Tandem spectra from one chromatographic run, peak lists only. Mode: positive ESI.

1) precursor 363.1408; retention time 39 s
86.0360 ... 109
113.0744 ... 73
150.0557 ... 59
205.0692 ... 92
232.1091 ... 74
260.1040 ... 314
278.1143 ... 497
279.1190 ... 62
304.0923 ... 1000
305.0978 ... 164

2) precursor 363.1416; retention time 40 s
86.0339 ... 159
111.0565 ... 79
150.0544 ... 63
205.0675 ... 80
205.0933 ... 65
232.1109 ... 66
260.1038 ... 301
278.1152 ... 428
304.0928 ... 1000
305.0969 ... 112

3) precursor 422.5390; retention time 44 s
127.0405 ... 174
129.1040 ... 191
131.0004 ... 414
149.0140 ... 1000
164.9847 ... 114
167.0219 ... 519
205.0710 ... 170
239.0480 ... 126
242.1009 ... 115
261.1332 ... 271

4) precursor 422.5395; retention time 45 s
98.9749 ... 141
112.9921 ... 177
116.9843 ... 136
131.0026 ... 1000
132.0046 ... 193
149.0121 ... 845
167.0231 ... 291
205.0656 ... 138
243.0467 ... 225
261.1313 ... 233

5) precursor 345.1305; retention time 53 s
132.0454 ... 342
151.0387 ... 234
151.0623 ... 148
185.1153 ... 347
242.0945 ... 141
259.1196 ... 340
284.1158 ... 395
302.1269 ... 392
327.1203 ... 356
345.1312 ... 1000

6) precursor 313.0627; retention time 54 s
131.0023 ... 633
149.0126 ... 1000
167.0237 ... 483
175.0312 ... 91
193.0174 ... 153
193.0391 ... 106
211.0291 ... 251
221.0348 ... 126
239.0432 ... 200
257.0345 ... 205

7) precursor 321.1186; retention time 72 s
116.9630 ... 91
145.0885 ... 85
148.9896 ... 297
162.9904 ... 71
164.9852 ... 1000
177.0201 ... 141
187.0056 ... 83
205.0170 ... 152
206.9953 ... 178
261.0414 ... 142

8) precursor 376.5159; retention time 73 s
129.0309 ... 159
138.0360 ... 107
176.0521 ... 91
199.0592 ... 1000
200.0641 ... 77
202.0607 ... 110
203.0538 ... 134
205.0677 ... 97
233.1345 ... 93
259.1163 ... 126

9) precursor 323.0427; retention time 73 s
116.9638 ... 128
134.9728 ... 105
148.9889 ... 276
150.9664 ... 81
164.9844 ... 1000
187.0049 ... 82
205.0148 ... 202
206.9939 ... 81
231.0287 ... 91
261.0414 ... 188

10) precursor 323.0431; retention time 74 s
113.0232 ... 96
116.9639 ... 114
134.9739 ... 118
148.9885 ... 283
164.9850 ... 1000
165.9890 ... 76
177.0218 ... 167
187.0053 ... 80
205.0161 ... 196
261.0428 ... 223

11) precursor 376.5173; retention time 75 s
128.0228 ... 95
129.0311 ... 216
138.0352 ... 68
156.0377 ... 83
189.0471 ... 87
199.0570 ... 1000
200.0582 ... 67
202.0582 ... 126
203.0536 ... 99
259.1147 ... 133

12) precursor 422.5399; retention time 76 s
98.9753 ... 136
112.9927 ... 130
131.0011 ... 927
134.9978 ... 170
149.0114 ... 1000
167.0251 ... 354
209.0354 ... 112
289.0546 ... 139
393.9716 ... 117
413.9732 ... 98

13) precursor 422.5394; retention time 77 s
98.9754 ... 106
112.9894 ... 103
131.0017 ... 727
149.0120 ... 1000
167.0236 ... 358
209.0361 ... 77
373.9610 ... 75
393.9698 ... 98
413.9789 ... 123
415.9718 ... 76

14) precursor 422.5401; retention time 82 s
98.9746 ... 112
112.9907 ... 137
119.0030 ... 69
131.0010 ... 707
147.0463 ... 67
149.0122 ... 1000
167.0236 ... 429
331.9532 ... 92
393.9749 ... 107
413.9786 ... 104

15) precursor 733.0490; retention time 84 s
115.0357 ... 116
131.0007 ... 493
149.0128 ... 579
167.0231 ... 392
377.0187 ... 648
602.0274 ... 229
622.0276 ... 1000
623.0284 ... 206
644.0106 ... 501
730.1736 ... 123

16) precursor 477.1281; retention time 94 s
174.9918 ... 34
185.0128 ... 159
193.0029 ... 40
203.0233 ... 490
221.0338 ... 1000
222.0377 ... 65
239.0443 ... 213
331.0712 ... 407
332.0737 ... 61
349.0816 ... 215

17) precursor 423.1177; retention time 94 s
149.0132 ... 68
185.0128 ... 139
203.0230 ... 503
221.0339 ... 1000
222.0376 ... 83
239.0447 ... 204
249.0284 ... 87
277.0599 ... 775
278.0638 ... 77
331.0717 ... 84

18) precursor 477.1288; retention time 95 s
185.0125 ... 154
193.0024 ... 37
203.0236 ... 475
204.0282 ... 34
221.0341 ... 1000
222.0369 ... 69
239.0441 ... 192
331.0709 ... 348
332.0740 ... 50
349.0814 ... 178

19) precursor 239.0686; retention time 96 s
101.0236 ... 891
106.0110 ... 488
115.0147 ... 762
128.9859 ... 467
147.0130 ... 860
156.0187 ... 669
156.9816 ... 553
174.9917 ... 859
193.0029 ... 1000
221.0337 ... 833

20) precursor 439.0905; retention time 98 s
164.9850 ... 1000
175.0055 ... 148
193.0161 ... 547
218.9959 ... 176
219.0311 ... 116
246.9909 ... 361
249.0415 ... 153
293.0317 ... 783
311.0436 ... 143
347.0445 ... 106

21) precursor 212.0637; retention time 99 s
93.0206 ... 877
101.0230 ... 710
106.0103 ... 522
115.0154 ... 670
128.9858 ... 557
134.0241 ... 887
146.9977 ... 526
156.9815 ... 521
174.9922 ... 722
193.0020 ... 1000

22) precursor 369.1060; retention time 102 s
131.0008 ... 78
149.0126 ... 94
167.0221 ... 67
185.0127 ... 218
193.0025 ... 96
203.0231 ... 369
221.0342 ... 1000
239.0446 ... 215
249.0266 ... 108
277.0601 ... 669

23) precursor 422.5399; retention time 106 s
131.0023 ... 417
149.0126 ... 490
167.0224 ... 261
185.0126 ... 155
203.0240 ... 459
221.0342 ... 1000
239.0427 ... 145
249.0698 ... 107
277.0588 ... 676
393.9706 ... 103

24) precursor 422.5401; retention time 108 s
112.9906 ... 115
131.0020 ... 469
149.0113 ... 523
167.0229 ... 323
185.0150 ... 174
203.0246 ... 413
221.0345 ... 1000
239.0462 ... 155
249.0312 ... 105
277.0610 ... 588

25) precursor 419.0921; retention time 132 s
131.0017 ... 583
149.0140 ... 624
162.0375 ... 403
163.0393 ... 1000
167.0220 ... 548
203.0240 ... 301
221.0339 ... 566
250.0547 ... 625
277.0619 ... 304
299.1135 ... 277

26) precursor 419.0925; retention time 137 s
131.0018 ... 432
149.0125 ... 1000
163.0411 ... 649
167.0222 ... 388
203.0228 ... 290
221.0336 ... 295
249.0298 ... 279
269.0826 ... 259
277.0597 ... 334
295.0630 ... 566

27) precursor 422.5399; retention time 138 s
112.9910 ... 127
131.0015 ... 1000
134.9968 ... 130
149.0129 ... 839
163.0395 ... 215
167.0229 ... 573
203.0239 ... 398
221.0331 ... 656
277.0592 ... 420
295.0623 ... 148

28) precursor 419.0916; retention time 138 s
131.0021 ... 580
149.0132 ... 1000
167.0253 ... 463
221.0325 ... 784
231.0171 ... 432
249.0280 ... 383
269.0829 ... 671
277.0554 ... 356
295.0602 ... 1000
317.0868 ... 399

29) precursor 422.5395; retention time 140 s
112.9909 ... 319
131.0014 ... 1000
149.0130 ... 990
167.0240 ... 471
185.0122 ... 228
203.0215 ... 319
221.0337 ... 643
249.0273 ... 197
277.0609 ... 406
295.0598 ... 304

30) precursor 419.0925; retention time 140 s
131.0021 ... 486
149.0118 ... 370
187.0389 ... 218
221.0333 ... 309
231.0232 ... 249
250.0538 ... 213
251.0710 ... 268
269.0823 ... 545
277.0578 ... 297
295.0616 ... 1000

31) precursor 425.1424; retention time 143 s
98.9775 ... 97
112.9903 ... 113
131.0012 ... 709
147.0442 ... 105
149.0119 ... 871
167.0229 ... 392
203.0236 ... 297
221.0331 ... 330
277.0596 ... 181
425.1428 ... 1000

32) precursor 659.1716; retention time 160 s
158.0593 ... 113
318.0775 ... 1000
319.0792 ... 180
381.1118 ... 118
403.0974 ... 95
405.1745 ... 239
421.0927 ... 101
439.1498 ... 128
449.0912 ... 127
467.1087 ... 133

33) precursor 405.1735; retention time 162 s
147.0450 ... 176
164.9790 ... 35
207.1347 ... 45
229.0821 ... 36
249.0275 ... 44
267.0297 ... 43
405.1731 ... 1000

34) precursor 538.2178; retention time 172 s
149.0963 ... 441
156.0369 ... 441
163.0364 ... 681
177.0073 ... 412
204.0488 ... 491
213.0560 ... 409
239.0865 ... 602
248.0924 ... 867
361.0914 ... 1000
477.1608 ... 423

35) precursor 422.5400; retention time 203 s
98.9755 ... 146
112.9914 ... 168
123.0452 ... 174
131.0007 ... 399
149.0127 ... 1000
167.0230 ... 720
202.1126 ... 148
221.0311 ... 233
331.9561 ... 149
420.1889 ... 125

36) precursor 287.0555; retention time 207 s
123.0456 ... 118
177.0528 ... 86
202.1082 ... 65
203.0336 ... 106
213.0545 ... 79
214.0650 ... 74
242.0560 ... 139
243.0649 ... 130
269.0443 ... 126
287.0548 ... 1000

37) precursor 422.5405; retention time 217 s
131.0014 ... 943
149.0122 ... 1000
167.0226 ... 506
202.1083 ... 131
205.0504 ... 108
221.0359 ... 219
277.0616 ... 279
331.9542 ... 117
351.9612 ... 109
415.9749 ... 99

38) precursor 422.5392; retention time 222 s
98.9751 ... 94
131.0018 ... 468
149.0123 ... 1000
167.0238 ... 431
203.0248 ... 197
221.0326 ... 500
239.0453 ... 127
277.0586 ... 389
393.9725 ... 107
413.9726 ... 88

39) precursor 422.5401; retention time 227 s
98.9751 ... 98
112.9898 ... 94
131.0020 ... 758
149.0121 ... 1000
167.0223 ... 534
203.0235 ... 195
221.0336 ... 332
239.0442 ... 94
277.0584 ... 311
331.9525 ... 161

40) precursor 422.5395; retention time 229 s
112.9902 ... 144
131.0012 ... 1000
149.0118 ... 890
165.0553 ... 99
167.0230 ... 654
203.0229 ... 167
221.0321 ... 271
277.0603 ... 251
318.0694 ... 144
393.9751 ... 189

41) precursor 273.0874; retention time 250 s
130.0649 ... 1000
131.0009 ... 173
132.0825 ... 142
149.0130 ... 172
159.0927 ... 342
167.0229 ... 126
181.0659 ... 189
220.0475 ... 245
227.0698 ... 186
255.0669 ... 494

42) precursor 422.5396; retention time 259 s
98.9750 ... 156
131.0011 ... 698
149.0136 ... 1000
167.0226 ... 644
203.0238 ... 100
221.0350 ... 296
277.0614 ... 130
393.9686 ... 119
413.9756 ... 120
415.9775 ... 96

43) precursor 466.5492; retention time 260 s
98.9764 ... 923
128.9867 ... 555
131.0020 ... 445
149.0128 ... 1000
167.0247 ... 343
170.9982 ... 715
189.0082 ... 872
191.0259 ... 584
221.0309 ... 529
239.0424 ... 412

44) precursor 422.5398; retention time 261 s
98.9743 ... 110
112.9911 ... 150
131.0020 ... 945
149.0131 ... 1000
167.0231 ... 386
203.0255 ... 186
221.0320 ... 229
277.0612 ... 207
393.9730 ... 194
413.9793 ... 81

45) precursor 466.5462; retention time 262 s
98.9750 ... 627
131.0013 ... 721
167.0208 ... 536
202.1057 ... 583
203.0209 ... 511
221.0339 ... 931
263.0843 ... 880
277.0611 ... 1000
281.0958 ... 478
319.1121 ... 822

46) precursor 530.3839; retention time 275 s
116.1074 ... 91
131.0040 ... 63
202.1047 ... 43
221.0286 ... 58
297.0302 ... 55
311.0748 ... 75
485.0764 ... 96
503.0855 ... 62
512.3668 ... 59
530.3839 ... 1000

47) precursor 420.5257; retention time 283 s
112.9918 ... 163
131.0019 ... 979
149.0140 ... 1000
167.0233 ... 670
203.0242 ... 313
221.0337 ... 315
239.0439 ... 125
277.0614 ... 216
297.9958 ... 109
393.9722 ... 194

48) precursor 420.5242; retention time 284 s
112.9913 ... 108
131.0018 ... 556
149.0124 ... 1000
167.0230 ... 427
203.0249 ... 147
221.0333 ... 241
277.0603 ... 170
393.9703 ... 65
413.9727 ... 72
415.9711 ... 68

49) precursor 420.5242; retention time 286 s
98.9765 ... 102
112.9894 ... 110
131.0022 ... 748
149.0116 ... 1000
167.0231 ... 621
202.1090 ... 89
221.0336 ... 208
223.0509 ... 96
277.0605 ... 115
415.9767 ... 116

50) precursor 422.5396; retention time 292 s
112.9916 ... 140
131.0017 ... 703
144.0809 ... 110
149.0125 ... 1000
167.0234 ... 489
203.0228 ... 137
221.0345 ... 279
277.0597 ... 198
297.9933 ... 87
327.1198 ... 75

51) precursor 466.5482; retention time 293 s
151.0398 ... 271
177.0552 ... 357
179.0345 ... 999
205.0493 ... 914
233.0440 ... 1000
259.0571 ... 598
309.0772 ... 567
337.0710 ... 600
355.0855 ... 341
369.0988 ... 848

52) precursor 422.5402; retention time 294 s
98.9765 ... 144
112.9922 ... 96
116.9868 ... 108
131.0021 ... 1000
149.0137 ... 992
167.0232 ... 585
203.0259 ... 110
221.0354 ... 290
239.0446 ... 107
277.0602 ... 182

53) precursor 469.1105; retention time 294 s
98.9756 ... 392
128.9859 ... 304
131.0025 ... 519
149.0118 ... 307
167.0259 ... 349
177.0081 ... 269
191.0226 ... 247
221.0355 ... 292
233.0419 ... 651
469.1104 ... 1000

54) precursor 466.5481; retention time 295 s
98.9738 ... 558
116.9864 ... 590
131.0030 ... 393
146.9989 ... 472
149.0121 ... 1000
161.0147 ... 397
189.0089 ... 475
221.0317 ... 427
239.0432 ... 425
257.0547 ... 413

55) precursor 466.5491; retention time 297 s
98.9762 ... 739
116.9853 ... 510
131.0038 ... 608
133.0640 ... 1000
145.0514 ... 537
149.0132 ... 395
158.9950 ... 395
189.0082 ... 656
191.0220 ... 558
239.0447 ... 522

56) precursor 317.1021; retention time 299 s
123.0436 ... 1000
124.0457 ... 80
131.0013 ... 70
147.0448 ... 67
149.0128 ... 121
153.0534 ... 159
177.0562 ... 176
179.0338 ... 74
195.0665 ... 184
221.0349 ... 62

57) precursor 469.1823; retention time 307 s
98.9757 ... 846
131.0001 ... 329
133.0651 ... 701
149.0121 ... 334
167.0238 ... 265
219.0164 ... 257
221.0360 ... 275
239.0424 ... 238
319.1192 ... 257
469.1811 ... 1000

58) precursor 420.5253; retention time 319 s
98.9768 ... 142
112.9902 ... 148
131.0019 ... 813
149.0126 ... 1000
150.0161 ... 112
167.0233 ... 589
221.0332 ... 230
239.0433 ... 146
277.0608 ... 140
393.9702 ... 135

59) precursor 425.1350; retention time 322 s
98.9750 ... 116
112.9909 ... 117
131.0015 ... 773
149.0128 ... 1000
167.0232 ... 399
203.0257 ... 82
221.0347 ... 140
239.0445 ... 77
331.9536 ... 74
415.9688 ... 92

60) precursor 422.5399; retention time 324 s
98.9755 ... 117
112.9908 ... 168
131.0023 ... 881
149.0122 ... 1000
153.0073 ... 75
167.0233 ... 668
203.0238 ... 129
221.0319 ... 286
277.0603 ... 201
393.9700 ... 82

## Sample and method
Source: Malus domestica
Instrument: maXis
Sample: extract: ethanol-water (9:1); strain: Fuji; method: maXis Impact HD, C18, positive; material: apple cider
Repository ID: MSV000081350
